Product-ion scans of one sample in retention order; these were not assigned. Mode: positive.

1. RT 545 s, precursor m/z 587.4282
#m/e,Int.
133.0836,0.11
164.1212,0.12
177.1154,0.24
178.1248,0.15
189.8834,0.20
200.8638,0.17
207.0243,0.11
221.1501,0.20
236.9279,0.15
284.8152,0.14
326.3583,0.11
328.9708,0.10
383.2839,0.16
422.8195,0.16
439.3412,0.10
448.3704,0.15
459.8341,0.12
485.2856,0.10
491.4337,0.48
492.4397,0.10
493.4433,0.18
508.4542,0.30
509.4617,0.13
510.4521,0.15
514.7729,0.12
520.1181,0.11
540.8496,0.11
571.3942,0.13
574.8589,0.15
578.7262,0.12
580.6934,0.10
584.5081,0.14
585.2870,0.10
585.4001,0.15
585.4556,0.12
587.4238,1.00

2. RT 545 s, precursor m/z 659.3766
#m/e,Int.
133.0864,0.09
158.9593,0.08
177.0466,0.07
205.9045,0.07
221.0703,0.07
229.1621,0.05
232.1118,0.06
233.9143,0.09
239.0809,0.09
260.8893,0.05
269.2003,0.09
285.1647,0.06
312.8081,0.06
346.7982,0.07
386.7673,0.05
404.3048,0.05
448.3821,0.05
460.3799,0.07
488.9229,0.06
517.7994,0.06
539.4249,0.10
540.4229,0.07
545.6964,0.07
570.7006,0.06
572.3069,0.07
579.4780,0.06
580.4800,0.07
580.5114,0.13
601.5972,0.08
615.6086,0.11
647.7478,0.09
655.4103,0.07
656.4193,0.11
657.2183,0.05
657.8453,0.08
659.3787,1.00

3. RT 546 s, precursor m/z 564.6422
#m/e,Int.
135.0123,0.07
183.2122,0.05
190.9064,0.04
227.8877,0.07
229.1655,0.05
235.1868,0.06
261.2456,0.05
282.8027,0.05
284.8070,0.04
284.8524,0.07
297.2477,0.04
297.3437,0.04
298.3442,0.27
312.3628,0.04
345.2780,0.04
348.7813,0.05
352.8026,0.05
353.8114,0.07
365.2780,0.05
387.7724,0.05
395.2104,0.04
416.7098,0.06
448.3958,0.04
453.3027,0.06
513.6681,0.07
519.3336,0.05
522.6279,0.05
530.0986,0.05
561.3190,0.05
561.3945,0.05
561.8633,0.05
562.3029,0.07
562.3931,0.07
562.4462,0.06
562.5374,0.05
564.6422,1.00

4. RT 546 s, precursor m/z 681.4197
#m/e,Int.
104.0107,0.07
113.0932,0.08
133.0835,0.07
139.1458,0.07
141.0069,0.07
162.9034,0.07
190.9092,0.08
283.1806,0.07
302.8226,0.09
308.8893,0.07
327.8069,0.08
350.7481,0.07
388.7752,0.07
416.7138,0.08
448.3664,0.07
456.3278,0.07
490.6603,0.09
500.3114,0.10
505.3264,0.07
515.4087,0.06
555.3184,0.09
557.4254,0.07
579.5055,0.07
598.5629,0.07
599.5117,0.07
601.4655,1.00
601.5427,0.08
601.9820,0.07
602.4642,0.53
603.4631,0.11
613.1689,0.08
665.4588,0.08
678.4655,0.08
679.4417,0.06
679.4600,0.07
679.4773,0.10

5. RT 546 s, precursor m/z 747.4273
#m/e,Int.
99.1344,0.08
184.8951,0.07
185.8940,0.13
215.1339,0.10
221.1588,0.08
235.0405,0.08
271.1999,0.09
274.1741,0.06
293.3124,0.07
343.7614,0.07
349.8105,0.06
397.0978,0.07
413.7809,0.08
414.7722,0.08
416.3608,0.09
434.6739,0.06
447.3455,0.09
447.8992,0.06
449.3814,0.08
540.6411,0.07
577.3397,0.07
579.4816,0.07
608.5994,0.06
627.4645,0.07
628.4799,0.13
632.2626,0.09
646.4828,0.07
647.4898,0.14
667.4525,0.08
668.5187,0.08
669.5677,0.08
675.0005,0.07
688.0215,0.07
700.4300,0.11
700.5773,0.08
747.4284,1.00

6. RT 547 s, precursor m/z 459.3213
#m/e,Int.
89.0564,0.06
90.9802,0.12
109.0208,0.17
158.9619,0.12
184.8939,0.09
185.8861,0.12
187.1486,0.07
188.9095,0.10
190.1274,0.08
191.9051,0.12
215.0905,0.15
216.0975,0.09
226.9557,0.14
229.1667,0.16
285.1649,0.16
308.8304,0.10
342.7748,0.08
419.2139,0.08
420.0935,0.13
423.3383,0.11
440.3170,0.08
457.2950,0.08
457.3380,0.12
457.8074,0.07
459.3201,1.00

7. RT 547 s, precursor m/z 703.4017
#m/e,Int.
90.0610,0.09
161.0213,0.06
177.1075,0.07
221.1532,0.10
226.9677,0.06
230.1595,0.07
237.0719,0.06
237.1454,0.12
262.8293,0.07
286.0014,0.09
297.2343,0.08
341.3358,0.09
341.7377,0.07
429.3167,0.27
435.3296,0.08
475.3827,0.07
533.4550,0.08
539.4066,0.06
573.9825,0.10
583.4477,0.15
584.4412,0.08
585.4508,0.09
585.5278,0.08
599.4395,0.12
616.3786,0.09
623.5120,0.07
623.5906,0.07
631.4040,0.07
658.4525,0.06
689.2744,0.06
699.5421,0.07
700.5180,0.07
700.6058,0.06
701.5055,0.06
701.5889,0.06
703.3997,1.00

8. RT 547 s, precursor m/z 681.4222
#m/e,Int.
191.9044,0.13
227.9481,0.06
244.1611,0.10
288.9507,0.09
302.7469,0.06
358.1478,0.06
365.1227,0.08
384.7450,0.07
393.3359,0.07
439.1998,0.08
442.9616,0.09
443.2964,0.07
454.0550,0.09
457.3397,0.10
495.2602,0.06
557.4433,0.09
558.4341,0.09
587.3475,0.08
597.2269,0.07
597.5184,0.07
598.5442,0.11
601.4663,1.00
601.5259,0.12
602.4705,0.48
602.5682,0.08
603.4030,0.07
603.4764,0.13
603.5593,0.10
604.9031,0.11
606.8849,0.10
607.3895,0.07
615.3574,0.11
632.6134,0.06
641.3485,0.07
663.4663,0.07
679.4639,0.19

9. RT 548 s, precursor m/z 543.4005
#m/e,Int.
127.0688,0.16
152.0066,0.24
153.8874,0.14
180.0510,0.11
184.8873,0.14
190.9039,0.13
195.1240,0.25
216.9224,0.18
226.9407,0.26
238.9089,0.17
285.2656,0.22
298.2497,0.13
327.1418,0.23
328.8232,0.11
332.2133,0.16
341.3629,0.27
402.7476,0.16
409.3371,0.18
429.9047,0.16
437.4476,0.15
447.4009,0.29
472.9629,0.16
474.3809,0.20
477.7175,0.22
483.1730,0.20
487.2191,0.19
494.7958,0.19
496.3270,0.20
496.8763,0.10
500.7302,0.17
539.6301,0.16
540.3646,0.18
540.4307,0.33
540.5163,0.15
541.3956,0.19
543.3950,1.00

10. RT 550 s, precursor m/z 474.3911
#m/e,Int.
81.0321,0.05
97.1119,0.03
107.9707,0.03
113.1333,0.03
117.0940,0.04
139.1481,0.04
168.1128,0.03
170.1544,0.04
171.0155,0.04
189.8256,0.04
205.1091,0.03
210.1419,0.03
227.1978,0.03
242.8422,0.03
268.9617,0.03
270.8658,0.04
290.8015,0.03
300.8088,0.03
305.0716,0.03
305.2487,0.04
306.8172,0.03
311.8485,0.03
312.3507,0.03
331.2711,0.04
339.2059,0.04
397.3351,0.05
398.2907,0.03
406.2090,0.04
428.7586,0.03
447.3016,0.03
447.8988,0.05
467.5515,0.03
472.2055,0.03
472.3502,0.07
474.3927,1.00

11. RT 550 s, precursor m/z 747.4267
#m/e,Int.
100.1006,0.67
133.0810,0.42
177.1177,0.57
248.8580,0.35
256.8236,0.62
268.1701,0.46
289.1461,0.43
300.8054,0.40
309.2805,0.38
377.1817,0.41
382.7385,0.64
408.8095,0.37
441.2972,0.41
467.3796,0.38
474.4632,0.58
491.6732,0.39
505.3080,0.52
511.4218,0.55
546.8058,0.41
577.2866,0.48
614.6855,0.48
627.4425,0.36
627.4869,0.41
628.4687,0.83
632.6570,0.34
646.4999,0.62
652.8771,0.63
670.3596,0.58
695.4034,0.42
701.4767,0.36
727.0846,0.55
737.4886,0.78
743.5042,0.43
745.5104,0.62
745.6089,0.52
747.4240,1.00

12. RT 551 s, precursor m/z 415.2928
#m/e,Int.
80.9498,0.10
95.0890,0.14
151.1129,0.10
162.9057,0.09
189.1577,0.12
202.9622,0.07
206.0068,0.08
310.2531,0.10
314.3071,0.10
319.2819,0.12
346.9344,0.06
351.2467,0.09
360.2982,0.15
378.9597,0.08
379.3129,0.09
413.2874,0.10
413.3246,0.12
415.2919,1.00

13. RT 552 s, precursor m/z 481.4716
#m/e,Int.
123.0889,0.26
148.0349,0.38
180.8811,0.33
181.9441,0.15
191.0188,0.25
201.0353,0.35
205.1289,0.21
210.1159,0.18
216.9189,0.16
242.8545,0.15
252.8882,0.23
254.2507,1.00
254.2875,0.28
255.2568,0.29
255.2625,0.39
256.9095,0.22
268.0104,0.23
268.2612,0.73
269.1116,0.21
269.2663,0.30
281.3032,0.21
284.8080,0.25
299.3065,0.38
303.0678,0.17
306.2706,0.29
336.9249,0.26
352.8020,0.19
415.2860,0.16
436.7938,0.21
441.2925,0.40
447.7009,0.20
451.0047,0.27
478.8727,0.21
479.4079,0.31
479.4949,0.25
481.4662,0.89

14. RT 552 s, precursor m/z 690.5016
#m/e,Int.
140.0712,0.08
170.1994,0.16
177.1178,0.09
190.8984,0.13
216.0620,0.08
226.2191,0.16
226.9612,0.13
233.1059,0.11
249.1592,0.11
257.2444,0.17
266.2237,0.11
284.8220,0.10
285.8193,0.10
297.1995,0.08
326.0347,0.13
326.9687,0.16
342.7668,0.09
352.8135,0.08
360.8346,0.13
364.7764,0.08
369.8016,0.13
430.8772,0.12
442.2581,0.10
478.7404,0.11
488.7816,0.11
570.2393,0.08
571.3839,0.10
576.4273,0.13
590.4629,0.13
613.5034,0.08
637.9033,0.08
679.1695,0.15
687.5273,0.13
688.4435,0.08
688.5322,0.10
690.4987,1.00

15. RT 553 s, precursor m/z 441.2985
#m/e,Int.
168.0329,0.94
213.0134,0.54
216.9249,0.98
223.9554,0.81
226.9073,0.87
226.9523,0.48
242.8547,0.87
302.8259,0.74
310.8313,0.83
338.3425,0.74
391.7755,1.00
401.3397,0.69
420.7572,0.67
439.3239,0.85

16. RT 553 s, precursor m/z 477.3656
#m/e,Int.
90.9782,0.18
107.9617,0.34
118.0792,0.36
125.1309,0.21
140.0807,0.07
169.0394,0.27
169.1222,0.14
171.0121,0.24
178.8975,0.09
190.8981,0.33
198.1860,0.46
216.1919,0.53
223.9286,0.08
226.9523,0.18
276.0303,0.28
279.8450,0.23
284.8120,0.15
287.1552,0.11
292.9310,0.09
298.7059,0.03
298.9534,0.16
304.8565,0.12
307.2841,0.20
352.1828,0.23
375.2039,0.14
430.2873,0.22
434.7193,0.10
474.3161,0.20
475.4075,0.14
477.3694,1.00

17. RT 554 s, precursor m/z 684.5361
#m/e,Int.
87.0415,0.13
105.0736,0.14
116.0615,0.10
117.0892,0.10
119.0900,0.10
131.0841,0.11
133.0808,0.11
133.1016,0.10
175.1494,0.10
177.1062,0.11
183.1258,0.09
185.9397,0.10
190.9034,0.16
191.9017,0.10
213.2163,0.10
217.1610,0.26
226.9490,0.12
239.1510,0.11
264.8401,0.09
284.8113,0.10
328.0800,0.13
348.7933,0.10
371.7994,0.10
393.3032,0.11
456.7589,0.12
470.7116,0.10
471.6998,0.12
487.3888,0.12
502.7146,0.10
545.6486,0.11
546.6405,0.14
569.7308,0.12
593.8292,0.11
602.4746,0.20
682.4781,0.13
684.5382,1.00

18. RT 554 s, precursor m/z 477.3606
#m/e,Int.
90.9819,0.53
99.1184,0.38
113.1290,0.55
137.0059,0.57
151.9302,0.34
180.0878,0.65
184.8948,0.41
198.1787,0.73
216.1966,0.45
244.8754,0.23
254.8330,0.50
270.8623,0.36
270.9736,0.37
285.2782,0.51
286.8719,0.35
306.0374,0.36
306.2774,1.00
306.3401,0.37
307.2489,0.30
307.2816,0.34
311.0063,0.33
324.2908,0.40
339.2172,0.59
387.2395,0.38
388.7589,0.53
392.8381,0.38
428.4085,0.49
433.3355,0.33
435.3490,0.39
475.2859,0.47
475.3726,0.48
475.4030,0.32

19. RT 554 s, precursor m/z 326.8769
#m/e,Int.
90.9776,0.76
101.0735,0.49
107.9706,0.76
116.9649,0.24
152.9561,0.41
158.9644,1.00
174.1720,0.28
181.9574,0.33
184.8867,0.16
190.9034,0.24
215.8806,0.39
216.8866,0.24
217.8802,0.24
220.8659,0.26
228.8848,0.31
229.1134,0.23
233.9046,0.26
234.1449,0.09
234.9090,0.30
242.1393,0.44
243.8871,0.31
251.9028,0.31
257.8950,0.18
261.8928,0.61
263.8866,0.26
279.9012,0.20
280.8532,0.36
280.9065,0.39
284.9190,0.28
285.8022,0.36
297.1169,0.41
311.2131,0.51
324.3172,0.45
325.2696,0.41

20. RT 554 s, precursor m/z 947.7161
#m/e,Int.
149.0452,0.35
165.8443,0.25
226.9460,0.16
238.9113,0.25
302.8186,0.24
309.2751,0.24
342.3028,0.20
352.7945,0.17
373.1730,0.19
378.2091,0.33
413.2789,0.25
425.7955,0.34
508.4765,0.22
525.1569,0.23
544.6227,0.19
548.6432,0.19
549.0204,0.17
572.7527,0.19
610.6403,0.25
614.7047,0.18
689.5177,0.20
700.6656,0.25
721.5679,0.19
782.5216,0.19
791.4557,0.20
810.5909,0.21
815.4373,0.23
904.4499,0.19
910.1685,0.16
911.7346,0.16
915.2976,0.23
931.7601,0.19
943.9523,0.23
944.1376,0.18
945.7510,0.16
947.7148,1.00

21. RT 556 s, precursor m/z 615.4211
#m/e,Int.
90.9724,0.55
125.9773,0.62
184.8895,0.56
190.9007,0.72
206.8951,0.41
216.9335,0.38
217.1590,0.57
226.9520,0.44
236.1722,0.56
260.8662,0.43
282.1107,0.45
284.8151,0.47
289.1425,0.39
295.9069,0.57
301.2777,0.53
306.8065,0.39
314.0216,0.61
341.2664,1.00
346.8011,0.82
371.2516,0.82
382.7500,0.61
402.9579,0.48
408.7329,0.65
435.9881,0.42
444.7780,0.51
450.8232,0.44
453.7573,0.40
455.0286,0.41
461.7662,0.57
502.6924,0.57
569.4090,0.61
578.3566,0.44
612.9318,0.48
613.0056,0.74
613.4380,0.94
613.4846,0.85

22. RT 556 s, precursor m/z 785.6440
#m/e,Int.
117.0853,0.26
133.0833,0.23
173.0693,0.19
181.9548,0.23
185.8883,0.21
249.9661,0.18
276.8167,0.20
284.8218,0.16
285.1473,0.27
300.8190,0.18
310.8381,0.33
320.7862,0.15
326.2857,0.21
340.3526,0.23
376.8303,0.15
377.1506,0.20
378.2092,0.15
401.7696,0.19
410.8295,0.18
446.7549,0.22
447.3139,0.18
449.1364,0.16
468.7728,0.20
476.2226,0.19
508.5304,0.16
608.3386,0.16
689.5098,0.18
694.0302,0.17
706.5453,0.19
721.5734,0.18
739.9899,0.18
748.7112,0.16
781.5894,0.16
781.7045,0.23
783.6232,0.16
785.6517,1.00

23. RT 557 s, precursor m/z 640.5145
#m/e,Int.
103.0720,0.10
104.0532,0.10
105.0653,0.11
113.0910,0.08
113.1312,0.09
117.0897,0.18
133.0765,0.10
155.0483,0.08
158.9716,0.08
169.1920,0.09
177.1097,0.08
181.9549,0.11
190.0179,0.09
191.9102,0.08
213.1672,0.07
217.1599,0.20
218.1065,0.09
218.1637,0.10
239.1452,0.24
252.8631,0.09
257.2463,0.08
258.2497,0.09
258.2945,0.11
298.8537,0.07
408.3414,0.10
409.3342,0.10
428.9810,0.07
436.3705,0.07
443.7769,0.09
539.4443,0.08
561.3871,0.07
574.6389,0.09
623.4633,0.13
624.4833,0.08
638.3452,0.08
640.5141,1.00

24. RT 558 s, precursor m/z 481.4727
#m/e,Int.
162.9033,0.20
176.0162,0.25
183.1798,0.14
184.8896,0.32
191.0025,0.20
196.0689,0.16
229.8997,0.18
240.2272,0.62
241.2404,0.25
253.2648,0.43
254.2505,0.92
254.2908,0.24
257.0531,0.16
268.2353,0.24
268.2643,0.86
269.2740,0.17
271.2762,0.35
272.1172,0.15
272.2751,0.16
281.2928,0.21
282.1844,0.17
282.2741,0.47
282.3026,0.27
283.2908,0.20
284.2419,0.23
284.8086,0.19
299.3075,0.44
300.3160,0.18
344.7793,0.20
352.8023,0.14
387.2673,0.16
435.7976,0.16
441.3095,0.22
478.2859,0.15
478.8652,0.21
481.4708,1.00

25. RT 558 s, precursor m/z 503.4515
#m/e,Int.
144.1115,0.10
152.0087,0.06
161.0109,0.06
168.0406,0.07
184.8889,0.13
206.8924,0.07
216.9483,0.07
252.8758,0.04
284.8052,0.09
305.1169,0.05
307.1029,0.04
310.8243,0.06
320.8664,0.06
334.7975,0.06
339.1620,0.06
352.8098,0.06
365.1334,0.05
365.2906,0.06
367.0161,0.08
370.1955,0.06
370.7847,0.06
386.7746,0.06
388.8534,0.05
399.2516,0.08
424.3696,0.08
432.0829,0.06
446.7931,0.06
456.8330,0.06
480.7324,0.05
487.7932,0.06
495.4627,0.07
500.3644,0.07
500.7425,0.09
501.3329,0.12
501.3760,0.07
503.4540,1.00

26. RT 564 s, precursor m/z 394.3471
#m/e,Int.
89.0638,0.05
90.9821,0.05
116.9823,0.06
151.0960,0.06
151.9991,0.04
158.9669,0.05
184.8925,0.03
185.8859,0.04
195.1322,0.07
200.1065,0.04
226.8087,0.05
226.9489,0.05
236.1442,0.07
239.2038,0.04
242.8456,0.06
250.1552,0.05
251.1750,0.04
252.1687,0.04
259.9203,0.04
267.0744,0.06
270.8564,0.06
270.9840,0.06
282.2180,0.04
283.2141,0.05
307.2181,0.05
308.2434,0.05
322.2532,0.08
323.2579,0.12
324.2678,0.04
326.0171,0.03
326.2791,0.04
343.8168,0.03
379.2042,0.04
392.2954,0.04
394.3459,1.00

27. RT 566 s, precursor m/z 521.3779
#m/e,Int.
125.9731,0.30
133.0881,0.43
148.9994,0.23
158.9651,0.45
189.0515,0.39
190.9037,0.60
216.9162,0.29
226.9465,1.00
239.2499,0.29
284.9565,0.32
291.8334,0.35
296.2855,0.28
308.9105,0.28
317.8987,0.24
321.2463,0.49
330.8447,0.22
339.2449,0.27
342.7598,0.25
359.8123,0.29
360.7406,0.33
370.7966,0.27
381.3830,0.57
382.3036,0.38
383.2448,0.37
383.2536,0.49
383.3928,0.21
399.7010,0.23
410.7941,0.26
430.2342,0.32
464.6680,0.21
468.3220,0.24
472.8198,0.31
479.3435,0.19
518.9806,0.36
519.3475,0.31
519.3928,0.36

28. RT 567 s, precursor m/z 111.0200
#m/e,Int.
88.0050,1.00
100.0132,1.00
100.8759,0.21
106.0091,0.73

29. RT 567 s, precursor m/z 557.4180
#m/e,Int.
133.0972,0.24
158.9592,0.25
184.8843,0.27
201.1088,0.21
209.0398,0.26
218.9147,0.24
226.9554,0.28
264.9538,0.23
272.1698,0.32
285.8061,0.17
296.7783,0.17
334.1578,0.20
342.7707,0.24
344.7574,0.21
346.7757,0.21
348.1282,0.16
350.9082,0.15
352.8045,0.20
360.7857,0.16
362.1199,0.16
362.7822,0.22
374.8499,0.16
375.0308,0.16
385.8371,0.17
388.7635,0.19
390.7769,0.15
488.7643,0.24
490.2289,0.17
498.2903,0.15
535.7986,0.21
536.2680,0.17
539.4169,0.32
553.6331,0.22
554.4146,0.17
554.6393,0.20
557.4131,1.00

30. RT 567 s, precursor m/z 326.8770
#m/e,Int.
90.9784,0.24
134.1774,0.32
158.9623,1.00
159.0344,0.10
159.1547,0.12
190.9056,0.24
212.8801,0.31
233.8959,0.08
239.8898,0.24
240.8761,0.20
243.8844,0.22
262.9030,0.23
263.8968,0.26
263.9226,0.32
279.9086,0.26
284.9027,0.35
294.2119,0.21
297.2271,0.20
300.8401,0.24
302.9229,0.20
303.9237,0.22
310.2745,0.10

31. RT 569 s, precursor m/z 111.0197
#m/e,Int.
88.0030,0.77
97.0099,0.45
98.0094,0.66
98.9640,0.42
100.0120,0.77
101.0095,0.44
107.0142,1.00

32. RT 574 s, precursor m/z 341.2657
#m/e,Int.
80.9481,0.26
107.9677,0.43
140.0689,0.32
151.9059,0.03
175.9583,0.21
184.8924,0.19
186.9036,0.25
205.0807,0.17
208.9076,0.19
216.9217,0.24
240.2283,1.00
284.8188,0.24
287.1216,0.23
296.1142,0.16
297.2990,0.20
301.2160,0.17
341.2672,0.42

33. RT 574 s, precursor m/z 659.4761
#m/e,Int.
125.0287,0.77
158.9616,0.65
162.9135,0.45
204.1111,0.70
226.2132,0.61
260.9340,0.27
270.9740,0.76
284.8114,0.81
287.8125,0.47
323.1588,0.59
327.2168,0.69
332.7601,0.50
352.8771,0.63
358.8134,0.42
406.7223,0.54
418.2979,0.66
419.8199,0.62
422.9008,0.59
432.7859,0.61
438.0291,0.54
460.6909,0.31
476.4160,0.82
477.4039,0.38
477.4517,0.61
517.4746,1.00
526.6985,0.42
614.8781,0.28
642.4858,0.51
644.4878,0.54
655.5724,0.85
656.2750,0.43
656.5040,0.70
656.6469,0.49
657.5286,0.39

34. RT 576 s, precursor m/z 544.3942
#m/e,Int.
94.1068,0.12
111.1125,0.13
113.1291,0.17
136.0769,0.17
216.9220,0.27
254.2370,0.13
255.2587,0.15
282.2679,0.10
283.2842,0.12
295.8850,0.11
306.8835,0.13
310.8770,0.13
310.9120,0.14
312.8465,0.07
314.3250,0.12
344.7683,0.14
354.1330,0.07
356.0998,0.12
403.2417,0.07
406.7744,0.10
406.8185,0.08
429.7350,0.12
435.3413,0.10
476.4088,1.00
476.4616,0.12
476.5052,0.16
476.5659,0.06
477.4120,0.32
478.4165,0.09
478.7427,0.07
495.3213,0.09
497.5049,0.17
507.1153,0.14
529.4166,0.12
541.4152,0.12
541.5427,0.09

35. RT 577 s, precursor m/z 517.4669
#m/e,Int.
107.9746,0.17
184.8826,0.17
185.9515,0.25
188.9087,0.15
190.9046,0.20
192.1824,0.10
210.1962,0.18
228.9626,0.14
254.2490,0.17
260.1214,0.17
275.2572,0.19
306.8443,0.18
307.8550,0.12
320.8589,0.18
322.9791,0.05
323.2757,0.11
341.2585,0.12
352.2229,0.16
353.0255,0.07
353.8065,0.22
366.4251,0.12
415.3987,0.11
449.3842,0.11
463.2361,0.18
471.7121,0.16
476.4033,0.26
477.3840,0.18
477.4199,0.15
478.4107,0.15
480.8532,0.05
481.4375,0.11
515.3563,0.52
515.8630,0.15
517.4628,1.00

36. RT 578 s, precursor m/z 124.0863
#m/e,Int.
105.9557,0.15
124.0856,1.00

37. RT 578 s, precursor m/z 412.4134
#m/e,Int.
95.0850,0.22
107.9696,0.20
125.8924,0.22
184.8840,0.11
190.0226,0.10
190.8978,0.14
206.8807,0.16
226.9460,0.15
231.0886,0.15
237.9014,0.23
238.9850,0.10
242.9225,0.12
249.2186,0.10
285.9232,0.18
296.8702,0.11
297.2128,0.17
297.8198,0.16
324.1203,0.12
327.3566,0.11
351.3695,0.11
369.3463,0.21
371.1595,0.07
376.8263,0.16
395.3638,0.15
395.4039,0.20
410.3742,0.21
410.4668,0.20
412.4130,1.00

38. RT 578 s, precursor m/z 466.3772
#m/e,Int.
85.0976,0.22
90.9774,0.60
91.0482,0.26
98.0997,0.22
107.9686,0.23
117.0896,0.20
129.1543,0.20
139.1503,0.20
141.1678,0.32
184.8921,0.44
190.9061,0.19
191.1644,0.17
217.1572,1.00
218.1561,0.22
224.0711,0.21
226.9581,0.20
227.9503,0.30
256.8712,0.20
265.1949,0.30
279.1965,0.18
284.8116,0.18
299.1283,0.19
345.2367,0.22
352.7962,0.42
385.2874,0.23
385.3640,0.26
390.2458,0.17
400.7858,0.17
418.9765,0.18
432.3221,0.25
441.7393,0.20
447.3765,0.17
448.4004,0.18
449.3595,0.20
451.3634,0.20
463.3351,0.26

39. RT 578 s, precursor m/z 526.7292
#m/e,Int.
113.0571,0.55
133.9791,0.37
147.0110,0.50
172.9202,0.31
184.8894,0.51
190.9015,0.92
190.9308,0.44
193.1982,0.31
206.9122,0.43
208.9134,1.00
226.9520,0.46
227.1916,0.39
233.9015,0.41
245.0745,0.40
247.7551,0.39
290.9436,0.35
297.2060,0.43
309.8994,0.35
320.8562,0.43
324.2921,0.46
325.8405,0.42
327.3206,0.48
355.1920,0.35
369.8088,0.61
374.9223,0.37
382.3299,0.30
392.7632,0.41
400.8216,0.58
469.3453,0.30
480.4137,0.44
483.8665,0.35
486.6736,0.33
513.2932,0.29
523.5963,0.68
524.4236,0.40
524.6014,0.58

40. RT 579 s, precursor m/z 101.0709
#m/e,Int.
101.0704,1.00

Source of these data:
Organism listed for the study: Homo sapiens
Instrument: maXis
Sample: material: personal beauty product; method: UPLC-Q-TOF maXis positive mode
Study: Personal Beauty products used during T0 and T7-T9
